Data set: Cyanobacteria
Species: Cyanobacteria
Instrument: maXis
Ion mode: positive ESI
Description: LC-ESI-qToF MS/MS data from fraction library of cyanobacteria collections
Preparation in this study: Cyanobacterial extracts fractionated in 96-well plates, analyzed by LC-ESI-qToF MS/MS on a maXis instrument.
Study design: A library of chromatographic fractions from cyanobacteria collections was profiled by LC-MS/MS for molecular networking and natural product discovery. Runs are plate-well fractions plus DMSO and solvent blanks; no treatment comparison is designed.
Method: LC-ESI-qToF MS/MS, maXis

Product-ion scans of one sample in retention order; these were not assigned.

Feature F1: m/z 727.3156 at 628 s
strong (>30%): 129.982 223.011 226.950 311.314 320.864 321.165 325.200 351.228 367.259 384.112 388.865 413.253 420.134 447.337 456.835 494.545 522.824 525.299 531.385 557.232 583.495 591.172 614.958 641.459 655.964 657.375 660.369 661.474 684.512 685.436 686.433 687.446 695.572 724.992 725.335 725.620

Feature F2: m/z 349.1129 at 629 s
strong (>30%): 123.995 129.988 158.963 198.129 301.239 302.193 347.167

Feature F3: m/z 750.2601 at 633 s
strong (>30%): 709.380 710.382 711.378
medium (5-30%): 158.958 201.158 226.963 242.959 257.107 265.964 266.969 331.155 331.188 331.242 337.270 411.142 441.292 493.069 548.330 693.353 694.352 709.514 712.376 713.377
weak (<5%): 397.153 405.909 422.889 442.285 447.148 447.262 477.935 478.091 485.485 522.825 542.929 660.806 747.600

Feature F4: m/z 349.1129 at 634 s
strong (>30%): 161.139 248.758 280.322 281.915 304.235 313.340 347.123 347.166 347.216
medium (5-30%): 347.257

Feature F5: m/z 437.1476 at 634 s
strong (>30%): 149.023 162.100 165.012 170.997 184.884 216.921 293.203 300.967 305.200 343.263 346.782 363.160 369.165 369.256 371.174 400.308 421.339 434.283 434.352 435.149 435.203 435.249 435.298

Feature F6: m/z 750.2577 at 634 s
strong (>30%): 709.376 710.381 711.378 712.379
medium (5-30%): 135.007 158.966 174.946 200.955 201.169 213.058 222.991 226.950 235.105 256.909 265.962 273.083 311.936 319.160 319.214 328.254 342.891 363.942 365.142 411.202 425.125 441.296 441.347 481.892 579.403 653.317 695.368 696.375 709.475 711.462 713.438 746.837

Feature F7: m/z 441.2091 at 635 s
strong (>30%): 439.281
medium (5-30%): 226.951 315.155 438.236
weak (<5%): 439.336

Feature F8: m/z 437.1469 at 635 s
strong (>30%): 111.118 129.072 219.101 226.949 236.912 267.151 279.154 303.181 305.695 315.157 320.859 371.159 398.289 402.254 406.210 409.187 435.174 435.221 435.281 435.412

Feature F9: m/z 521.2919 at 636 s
strong (>30%): 184.885 233.149 301.214 327.217 441.296 442.302 455.315 463.361 503.384 504.388 518.549 519.562
medium (5-30%): 148.084 149.136 160.085 191.903 215.140 229.163 268.307 270.329 277.127 278.025 298.357 302.233 369.281 383.891 395.294 396.299 443.328 477.322 482.317 485.293 518.328 518.836 519.342 519.381

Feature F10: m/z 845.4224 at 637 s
strong (>30%): 427.281 441.297 442.299
medium (5-30%): 226.951 362.927 413.267 428.285 429.287 439.279 443.302
weak (<5%): 424.488 425.354 838.838 843.506

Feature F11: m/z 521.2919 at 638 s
strong (>30%): 441.294 442.292 451.357 503.378
medium (5-30%): 158.964 175.133 184.891 215.148 226.951 231.061 233.144 234.157 259.223 269.305 270.316 281.048 285.183 301.221 309.232 343.311 353.242 367.259 397.288 409.259 421.304 442.251 442.333 455.208 455.310 456.848 477.312 504.396 518.344 518.375 519.313 519.369

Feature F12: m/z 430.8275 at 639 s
strong (>30%): 226.949
medium (5-30%): 90.974 141.120 149.021 158.959 171.057 209.120 219.994 227.952 279.197 311.294 311.328 312.291 320.865 324.318 362.924 365.154 415.251 417.122 427.290 428.280 428.373 428.426 429.161 429.228 429.287 429.315
